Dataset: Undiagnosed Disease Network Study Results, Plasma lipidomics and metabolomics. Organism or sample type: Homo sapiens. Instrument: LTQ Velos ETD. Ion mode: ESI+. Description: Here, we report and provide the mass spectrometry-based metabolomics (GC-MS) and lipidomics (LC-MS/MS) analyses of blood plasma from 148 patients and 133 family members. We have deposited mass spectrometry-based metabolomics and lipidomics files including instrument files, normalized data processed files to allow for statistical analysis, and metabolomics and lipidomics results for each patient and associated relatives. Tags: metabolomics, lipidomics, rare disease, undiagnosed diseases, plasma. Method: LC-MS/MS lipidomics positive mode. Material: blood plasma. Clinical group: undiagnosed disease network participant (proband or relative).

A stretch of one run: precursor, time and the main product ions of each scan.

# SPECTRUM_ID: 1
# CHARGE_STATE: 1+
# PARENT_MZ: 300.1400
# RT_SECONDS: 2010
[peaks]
82.8832 / 158
114.1009 / 201
156.1079 / 215
165.0980 / 174
168.2055 / 150
179.1828 / 266
183.0966 / 379
193.1167 / 378
212.1860 / 193
226.0347 / 133
245.1851 / 999
279.8698 / 144
282.2840 / 465
283.1275 / 220
//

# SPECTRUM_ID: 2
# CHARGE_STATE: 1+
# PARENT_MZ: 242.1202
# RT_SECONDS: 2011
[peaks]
97.8886 / 92
100.0873 / 62
154.1286 / 111
168.1295 / 71
169.1130 / 249
181.8939 / 999
183.0017 / 108
184.1248 / 92
195.0007 / 67
196.1430 / 66
200.1303 / 149
223.1308 / 131
224.1864 / 606
225.0770 / 293
//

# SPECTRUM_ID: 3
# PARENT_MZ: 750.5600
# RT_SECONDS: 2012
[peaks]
614.2009 / 205
618.5672 / 235
620.3596 / 200
626.6888 / 306
663.4700 / 227
665.3398 / 274
676.4196 / 194
690.5812 / 446
691.3387 / 227
692.4177 / 999
715.3280 / 217
731.7653 / 247
732.5720 / 547
733.4815 / 286
//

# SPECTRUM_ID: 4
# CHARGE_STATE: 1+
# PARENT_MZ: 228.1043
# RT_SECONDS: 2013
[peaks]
88.1127 / 121
95.1340 / 147
100.1362 / 68
127.0440 / 79
139.8873 / 292
148.0589 / 67
169.1302 / 538
170.1375 / 631
185.9577 / 105
187.0842 / 549
204.0187 / 126
210.2494 / 999
212.2598 / 80
221.9699 / 87
//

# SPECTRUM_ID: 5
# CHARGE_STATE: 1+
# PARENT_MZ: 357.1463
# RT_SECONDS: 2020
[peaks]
122.9883 / 134
136.9766 / 254
197.0716 / 327
209.2047 / 696
225.2860 / 182
265.2975 / 676
269.2355 / 380
283.2003 / 717
297.3093 / 221
299.2862 / 179
315.3601 / 168
321.2672 / 183
339.2554 / 999
340.3785 / 239
//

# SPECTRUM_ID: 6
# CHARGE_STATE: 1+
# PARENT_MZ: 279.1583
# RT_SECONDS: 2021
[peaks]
149.0230 / 999
279.1548 / 39
//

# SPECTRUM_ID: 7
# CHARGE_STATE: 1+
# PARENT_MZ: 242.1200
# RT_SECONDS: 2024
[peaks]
98.0920 / 68
123.0955 / 75
142.1299 / 81
165.1860 / 66
169.1718 / 297
181.9798 / 999
183.1069 / 174
184.1372 / 93
198.0796 / 103
200.0419 / 223
200.8710 / 63
207.1438 / 65
223.9805 / 763
225.1276 / 349
//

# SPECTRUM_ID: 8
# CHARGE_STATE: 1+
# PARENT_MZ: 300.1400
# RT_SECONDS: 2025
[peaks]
70.9869 / 66
139.0925 / 120
162.0959 / 61
167.1505 / 234
182.0108 / 174
196.1377 / 124
215.8884 / 361
240.0611 / 627
242.0682 / 599
253.0946 / 129
258.2312 / 361
265.0529 / 98
282.2253 / 999
283.2168 / 807
//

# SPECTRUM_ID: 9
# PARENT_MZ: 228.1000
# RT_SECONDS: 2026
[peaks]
100.0703 / 105
124.0895 / 157
125.0211 / 82
167.9042 / 656
169.0309 / 390
170.0027 / 720
172.1662 / 83
182.0848 / 434
185.9310 / 223
187.0446 / 332
192.0927 / 528
201.0068 / 107
210.1020 / 924
211.1649 / 999
//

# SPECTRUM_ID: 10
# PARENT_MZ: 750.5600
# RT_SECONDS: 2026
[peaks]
120.8593 / 439
262.2589 / 501
343.1354 / 623
364.6916 / 417
371.1620 / 677
385.7938 / 518
409.6986 / 410
454.2681 / 484
482.9675 / 487
538.0396 / 412
692.3061 / 692
723.5517 / 493
750.5578 / 999
//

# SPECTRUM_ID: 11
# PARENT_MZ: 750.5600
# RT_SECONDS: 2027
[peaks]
615.1254 / 118
663.7934 / 119
665.1720 / 229
690.5244 / 358
691.5548 / 138
692.4639 / 688
693.5372 / 180
705.5015 / 109
715.5773 / 146
720.5010 / 120
731.7341 / 220
732.5383 / 388
733.6360 / 258
750.5554 / 999
//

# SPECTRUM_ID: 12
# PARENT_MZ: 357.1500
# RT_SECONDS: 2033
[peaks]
123.1416 / 169
137.1080 / 426
197.1765 / 307
209.0803 / 999
251.1862 / 133
265.2825 / 548
269.1947 / 228
283.1371 / 612
297.2056 / 201
298.3289 / 159
311.2620 / 216
321.2248 / 117
339.3335 / 830
340.3698 / 195
//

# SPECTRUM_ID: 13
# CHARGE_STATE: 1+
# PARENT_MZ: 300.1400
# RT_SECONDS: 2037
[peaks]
80.9785 / 426
99.0058 / 288
136.9794 / 112
171.0291 / 119
186.8214 / 109
199.0665 / 358
209.1493 / 603
213.2502 / 324
241.0960 / 201
245.1866 / 552
253.1792 / 285
265.2290 / 371
282.2639 / 724
283.0826 / 999
//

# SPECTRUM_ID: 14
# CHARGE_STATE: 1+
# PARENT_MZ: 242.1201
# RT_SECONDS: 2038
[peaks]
98.0470 / 294
142.1257 / 88
154.1199 / 142
168.1188 / 51
168.9959 / 141
181.9266 / 999
182.9875 / 161
184.1545 / 236
199.1899 / 71
199.9962 / 211
207.1350 / 69
214.0057 / 108
224.1223 / 673
225.1827 / 399
//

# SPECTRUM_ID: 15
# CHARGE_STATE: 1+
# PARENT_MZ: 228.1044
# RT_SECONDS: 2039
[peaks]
84.0603 / 85
108.0594 / 130
114.1415 / 90
142.1393 / 101
168.0335 / 668
169.0366 / 475
170.1008 / 514
182.0832 / 163
186.0902 / 217
186.9602 / 171
192.2265 / 270
200.2281 / 165
210.2010 / 999
211.2194 / 468
//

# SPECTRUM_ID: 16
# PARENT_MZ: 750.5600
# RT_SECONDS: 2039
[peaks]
307.7715 / 593
386.9959 / 718
435.6674 / 637
446.2439 / 562
497.2684 / 580
577.1802 / 729
692.3175 / 999
//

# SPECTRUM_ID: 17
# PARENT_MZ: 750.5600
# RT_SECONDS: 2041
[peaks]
614.1229 / 228
620.1930 / 184
630.5323 / 155
662.7103 / 240
665.0117 / 518
665.7186 / 261
676.4464 / 210
690.4998 / 595
691.2617 / 411
692.4083 / 999
693.3092 / 215
706.5601 / 214
732.4996 / 892
733.4760 / 661
//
